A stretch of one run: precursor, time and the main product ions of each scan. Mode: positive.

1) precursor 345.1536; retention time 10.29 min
strong (>30%): 189.0546 327.1566 243.1016 309.1468 207.0657 125.0956
medium (5-30%): 187.0387 69.0328 283.1646 201.0553 109.1023 231.1029 203.0685 215.0700 97.0660 269.1146 265.1608 281.1500 241.1145 328.1606 217.0840 253.0909 227.1093 329.1794 237.1603 233.0851 107.0848 190.0585 249.1072 213.0885 255.1022 244.1055 229.0853 257.1172 253.1546 223.1101

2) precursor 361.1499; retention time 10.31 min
strong (>30%): 327.1606 309.1483 189.0557 207.0636 109.1005
medium (5-30%): 125.0964 205.0511 243.0991 283.1595 219.0626 345.1718 229.0830 265.1623 325.1400 227.1022 233.0814 187.0353 241.0912 328.1577 69.0340 97.0637 191.0703 245.0740 107.0847 231.0789 203.0723 281.1526 223.0597 343.1559 267.1385 69.0683 241.1203 190.0550 269.1188 187.0676 267.0965

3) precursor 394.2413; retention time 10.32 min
strong (>30%): 281.1902 239.1440 225.1269
medium (5-30%): 240.1496 299.1974 282.1914 213.1273 226.1283 299.2443 109.1033 241.1596 252.1514 95.0900 300.2170 159.0804 187.1216 229.1582 253.1509 214.1311 139.1079 69.0715 255.1701 175.1173 93.0741 199.1182 252.2422 185.1208 201.1328 285.1439

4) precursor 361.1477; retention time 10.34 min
strong (>30%): 327.1568 189.0537 309.1457 125.0963 207.0635
medium (5-30%): 187.0359 205.0496 283.1665 243.1000 215.0702 345.1671 109.1034 249.1142 325.1449 191.0691 231.0699 281.1550 69.0340 328.1601 127.1094 219.0728 223.0639 265.1628 229.0846 95.0853 253.1426 201.0583 269.1064 253.1071 97.0674 227.0885 221.0820 327.2444 241.0974 245.1177 291.1422

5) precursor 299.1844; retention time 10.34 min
strong (>30%): 239.1421 225.1247
medium (5-30%): 281.1890 197.0948 240.1475 213.1239 255.1741 159.0792 173.0930 226.1328 69.0680 199.1127
weak (<5%): 253.1553 211.1084 198.0976 109.0984

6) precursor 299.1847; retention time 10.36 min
strong (>30%): 239.1424 225.1270
medium (5-30%): 281.1872 240.1459 159.0818 213.1293 226.1327 197.0919 211.1132 255.1714 161.0961 199.1119 282.1965 69.0702 173.0928 210.1032
weak (<5%): 171.0787 253.1593 196.0860 215.1460

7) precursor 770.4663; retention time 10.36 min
strong (>30%): 299.1989
medium (5-30%): 394.2585 300.2019 395.2488 281.1984 341.2061 359.2258 317.2242
weak (<5%): 282.1829 119.0484

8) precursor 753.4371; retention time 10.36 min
strong (>30%): 299.1993
medium (5-30%): 300.2053 281.1924 282.1939 579.4150 301.2080 341.2179
weak (<5%): 199.1179 303.1830 241.1065

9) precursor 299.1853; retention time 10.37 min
strong (>30%): 239.1412 225.1268
medium (5-30%): 281.1901 240.1458 213.1274 159.0782 197.0960 255.1718 211.1091 173.0928 226.1341 161.0928 199.1113 171.0791 282.1900
weak (<5%): 237.1230 69.0705

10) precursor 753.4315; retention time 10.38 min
strong (>30%): 299.1998 300.2026
medium (5-30%): 281.1856 301.1989 279.1559
weak (<5%): 127.1246 282.1912 213.1355 341.2129 225.1202

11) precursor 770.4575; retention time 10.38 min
strong (>30%): 299.2022
medium (5-30%): 300.2084 394.2553 281.1915 395.2695 341.2065 359.2364
weak (<5%): 303.1649

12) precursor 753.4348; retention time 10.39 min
strong (>30%): 299.1990
medium (5-30%): 281.1909 300.2108 301.2106 597.3866 225.1235 239.1481 282.2053
weak (<5%): 341.2058 598.3930 360.2236 377.7903 395.2758

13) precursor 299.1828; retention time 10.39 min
strong (>30%): 239.1427 225.1277 281.1929
medium (5-30%): 240.1452 197.0963 226.1342 173.0961 255.1716 159.0802 213.1286 211.1115 161.0926 199.1158 198.1010 229.1548 69.0695 227.1418 283.2124 253.1701 214.1306 211.1382 171.0826 196.0944 212.1311 215.1452 243.1403 181.0674 185.0985 200.1127
weak (<5%): 193.1071 241.1774 224.1160 107.0900 111.1166 135.0748 252.1568

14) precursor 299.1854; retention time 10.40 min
strong (>30%): 239.1431 225.1270 281.1925
medium (5-30%): 161.0925 240.1413 159.0817 213.1303 197.0924 173.0885 226.1277 211.1141 255.1742 199.1124 198.0911 252.1466 282.1902 283.2047 175.1050 171.0783 237.1307 81.0652 69.0692 183.0829
weak (<5%): 131.0843 157.0997 256.1801 109.1203 146.0972 212.1187 282.2474 187.1275

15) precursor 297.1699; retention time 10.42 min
strong (>30%): 239.1431 225.1277
medium (5-30%): 281.1920 213.1363 159.0838 161.0942 197.0988 255.1701 187.1137 69.0674 81.0736 196.0891 184.0970 109.0999 226.1260 198.1136 199.1066 111.1117 201.0886 253.1688 93.0695 175.0705 223.1172 282.1868

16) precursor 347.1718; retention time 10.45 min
strong (>30%): 329.1742 189.0564 207.0635 311.1642
medium (5-30%): 243.1033 231.1002 330.1801 227.0706 190.0620 269.1133 203.0745 127.1126 285.1806 187.0354 215.1026 71.0501 81.0693 109.1034 327.1548 231.1492 255.1013 241.1290 208.0672 257.1294 201.0548 229.0800 283.1684 191.0722 267.1701 123.1174 161.0583 249.1152 331.1801 312.1699 241.0941 141.1425

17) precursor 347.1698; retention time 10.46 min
strong (>30%): 329.1729 189.0541 311.1626 243.1003 207.0639 127.1092 109.1002 231.1005
medium (5-30%): 215.1010 330.1722 229.1233 255.1082 283.1656 249.1155 187.0403 71.0494 203.0698 208.0688 190.0540 201.0868 227.1078 267.1772 201.0552 227.0750 269.1283 99.0816 265.1628 312.1664 287.1511 293.1451 270.1132 244.1086 91.0537 257.1134 285.1852 81.0713

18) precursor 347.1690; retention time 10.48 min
strong (>30%): 329.1742 189.0541 207.0645 311.1631 243.1025
medium (5-30%): 330.1765 127.1111 255.0993 109.1014 231.1001 190.0581 229.1197 71.0478 187.0376 203.0721 283.1663 269.1154 249.1124 285.1840 227.0720 215.1023 312.1706 229.0847 201.0530 123.1131 244.1091 241.0885 69.0714 267.1841
weak (<5%): 265.1600 225.1268 187.0692 217.1198 99.0799 163.0442 211.1136

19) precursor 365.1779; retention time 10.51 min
strong (>30%): 329.1736 207.0671 189.0531
medium (5-30%): 311.1620 330.1767 229.1253 243.0997 69.0669 127.1126 347.1850 71.0489 109.1013 285.1859 327.1558 205.0532 255.0958 249.1129 231.1016 187.0349 191.0611 257.1169 190.0598 244.1042 328.1540 215.1090 267.1696 312.1714
weak (<5%): 188.0403 204.0349 201.0564 227.1109 255.1400 208.0809 239.1213 269.1207

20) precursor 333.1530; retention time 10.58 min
strong (>30%): 173.0961 159.0802
medium (5-30%): 83.0471 145.0974 158.0699 174.1060 101.0597 255.1391 273.1400 199.1125 213.1225 155.0862 187.0771 147.0925 316.0519 160.0837 171.0822 185.0965 199.0766 237.1402 163.0634

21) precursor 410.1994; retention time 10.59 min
strong (>30%): 173.0951 159.0782 255.1363 273.1498
medium (5-30%): 101.0580 174.0972 274.1449 227.1462 160.0858 83.0486 149.0925 237.1318 237.1821 312.1055 256.1423

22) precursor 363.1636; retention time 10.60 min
strong (>30%): 255.0990 327.1585
medium (5-30%): 329.1801 229.1153 256.1003 273.1210 243.1002 189.0511 269.1271 345.1642 241.1297 207.0703 328.1624 109.0999 205.0425 256.1505 227.1062 287.1260 311.1635 283.1606 229.0845 205.0732 247.0961 303.1177 271.0965 203.0723 309.1484 309.1963 127.1131 283.2061 258.1248 91.0590 217.1179 285.1160 346.1717 208.0623

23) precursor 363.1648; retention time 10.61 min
strong (>30%): 255.1021
medium (5-30%): 273.1163 329.1732 327.1586 241.1157 256.1047 257.1125 287.1303 243.0997 189.0567 109.1029 269.1154 311.1587 223.0589 227.1049 285.1101 283.1646 309.1524 285.1462 229.1177 229.0861 345.1745 231.1028 328.1635 207.0694 247.0994 205.0528 190.0691 245.1139
weak (<5%): 187.0639 221.0753 127.1135 274.1148 191.0543 259.0901 301.1609

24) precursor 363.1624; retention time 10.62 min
strong (>30%): 255.1019 327.1569
medium (5-30%): 273.1113 256.1045 329.1749 287.1315 283.1733 269.1150 309.1513 271.0952 328.1677 241.1155 257.1111 303.1221 229.0841 81.0667 285.1411 281.1486 310.1827 345.2134 311.1556 109.1031 243.1090 131.0840 289.0746 95.0880 330.1706 200.1070 262.1269 288.1319 127.1065 231.1014 207.0688 272.0917 347.2064 67.0512

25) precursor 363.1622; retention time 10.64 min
strong (>30%): 255.1003
medium (5-30%): 327.1598 273.1118 256.1000 241.1208 269.1214 287.1223 257.1163 329.1761 227.1022 303.1170 329.2152 274.1290 243.1054 309.1508 345.1692 247.1015 189.0530 238.1266 294.1484 207.0630 271.1020 241.0791 217.0855 93.0812
weak (<5%): 249.1061 285.1117 111.0779 220.0962 325.1441 270.1210 203.0762 205.0423 291.1391 95.1017 127.1104

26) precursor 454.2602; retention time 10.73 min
strong (>30%): 127.1112 299.1992 159.0795 141.1282
medium (5-30%): 123.1144 161.0977 175.1108 173.0930 271.2036 128.1149 281.1903 300.2026 71.0481 109.1012 225.1225 317.2129 160.0858 213.1354 215.1379 201.1274 227.1521 187.1149 125.0990 318.2107 239.1425
weak (<5%): 126.1028 237.1327 239.1847 229.1650 279.1684

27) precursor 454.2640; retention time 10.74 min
strong (>30%): 127.1119 299.1990 159.0809
medium (5-30%): 141.1268 173.0947 281.1923 300.2066 161.0936 175.1100 271.2055 128.1124 123.1162 71.0509 125.0943 279.1617 174.1019 187.1078 215.1461 317.2133
weak (<5%): 109.0999 225.1310 272.2165 160.0822 239.1456 229.1568

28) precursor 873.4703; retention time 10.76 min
strong (>30%): 299.2051 359.2233 127.1108
medium (5-30%): 360.2209 317.2101 300.1966 597.3884 271.2035 360.2812 598.3974 301.1995 598.4414 657.3985 141.1327 639.3785 318.2111
weak (<5%): 597.4740 615.3897 341.2105 847.7322 272.2741 361.2192 579.3661

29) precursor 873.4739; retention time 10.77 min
strong (>30%): 359.2205 299.1992 127.1101
medium (5-30%): 360.2261 317.2068 271.2072 300.1996 597.4047 281.1814 318.2112 161.0965 657.4332
weak (<5%): 359.3337 141.1196 52.9085 162.0925 615.3876 658.4523

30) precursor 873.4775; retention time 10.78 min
strong (>30%): 359.2210 299.2018 127.1112
medium (5-30%): 360.2220 317.2080 300.2007 271.2018 657.4222 161.0950 318.2119 658.4518 141.1270 272.2390 598.3795 175.1197 159.0814
weak (<5%): 597.3860 658.3977 658.6453 71.0546 318.2804 325.0655 580.3515

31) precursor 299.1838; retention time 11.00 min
strong (>30%): 239.1419 225.1264
medium (5-30%): 281.1890 197.0957 240.1467 159.0776 161.0935 253.1542 282.1914 185.0947 226.1338 175.1189 213.1229 184.0879 211.1114 183.0772 109.0997 173.0932 255.1775
weak (<5%): 187.1132 254.1612 227.1357

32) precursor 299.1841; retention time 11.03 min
strong (>30%): 239.1422 225.1269
medium (5-30%): 240.1470 197.0968 281.1893 173.0952 159.0801 175.1125 161.0960 226.1314 71.0471 127.1117
weak (<5%): 282.1946 255.1737

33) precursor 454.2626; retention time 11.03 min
strong (>30%): 127.1116 299.1993 159.0795 141.1252
medium (5-30%): 173.0943 271.2016 161.0963 71.0493 300.2011 123.1173 175.1104 281.1944 128.1163 215.1525 282.2014 239.1456 317.2106 359.2213
weak (<5%): 109.1109 125.0929 173.1378 225.1289 213.1289 162.1150 272.2037

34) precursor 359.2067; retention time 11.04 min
strong (>30%): 161.0947 159.0817 203.1048 173.0976 71.0495 123.1162
medium (5-30%): 127.1140 225.1256 175.1091 109.1013 97.1008 201.1255 187.1139 271.2130 213.1243 81.0709 145.1068 239.1441 299.1938 171.0822 107.0943 270.2036 197.0922 215.1442 191.1096 160.0841 226.1573 281.2016 69.0705 135.0771 185.0913 216.1879 295.2365 162.0982 131.0857 227.1592

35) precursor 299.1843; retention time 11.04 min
strong (>30%): 239.1432 225.1273
medium (5-30%): 281.1884 159.0816 197.0962 161.0968 240.1469 175.1118 173.0967 127.1131 226.1326 71.0505 201.1307 255.1758 123.1149 211.1113
weak (<5%): 69.0701 160.0880 241.1536 81.0683 227.1381 187.1095

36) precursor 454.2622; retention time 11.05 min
strong (>30%): 127.1113 299.1996 159.0800 141.1283
medium (5-30%): 173.0943 161.0979 281.1866 71.0475 175.1087 271.2026 300.2045 123.1160 128.1128 109.1020 213.1273 272.2090 317.2064 187.1066
weak (<5%): 301.2252

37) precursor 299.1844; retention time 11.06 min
strong (>30%): 239.1423 225.1264
medium (5-30%): 159.0773 240.1452 161.0945 173.0961 281.1902 175.1106 197.0964 71.0481 226.1302 123.1159 201.1245 127.1122 185.0939 215.1397 171.0822 241.1765
weak (<5%): 198.0965 213.1308 81.0712

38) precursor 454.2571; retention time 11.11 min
strong (>30%): 127.1120 299.1998 159.0806 141.1294
medium (5-30%): 300.2079 173.0975 161.0989 128.1160 175.1128 271.2083 213.1267 71.0477 281.2005 239.1427 109.0941 123.1160 160.0868 99.0926 142.1286 300.2546 227.1462 225.1125 318.2321
weak (<5%): 438.2835

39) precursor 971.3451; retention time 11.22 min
strong (>30%): 359.1129 325.0898
medium (5-30%): 163.0388 483.2376 360.1084 326.0961 471.1476 341.0977 505.1538 181.0516 465.2223 373.1347 484.2234 309.0869 164.0622 342.1065 501.2561 285.3232 359.2380
weak (<5%): 593.3281

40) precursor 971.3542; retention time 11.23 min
strong (>30%): 359.1138 325.0909 163.0390
medium (5-30%): 483.2387 360.1072 465.2258 341.1023 326.0978 471.1356 505.1716 373.1497 129.0529 472.1433
weak (<5%): 327.0992 147.0660 309.1077 484.2455 629.2808 355.1202 371.1039 471.2050

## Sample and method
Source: Eremophila microtheca
MS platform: micrOTOF-Q II
Setting: eremean
Phylogenetic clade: h14
Material: leaf extract
Dataset: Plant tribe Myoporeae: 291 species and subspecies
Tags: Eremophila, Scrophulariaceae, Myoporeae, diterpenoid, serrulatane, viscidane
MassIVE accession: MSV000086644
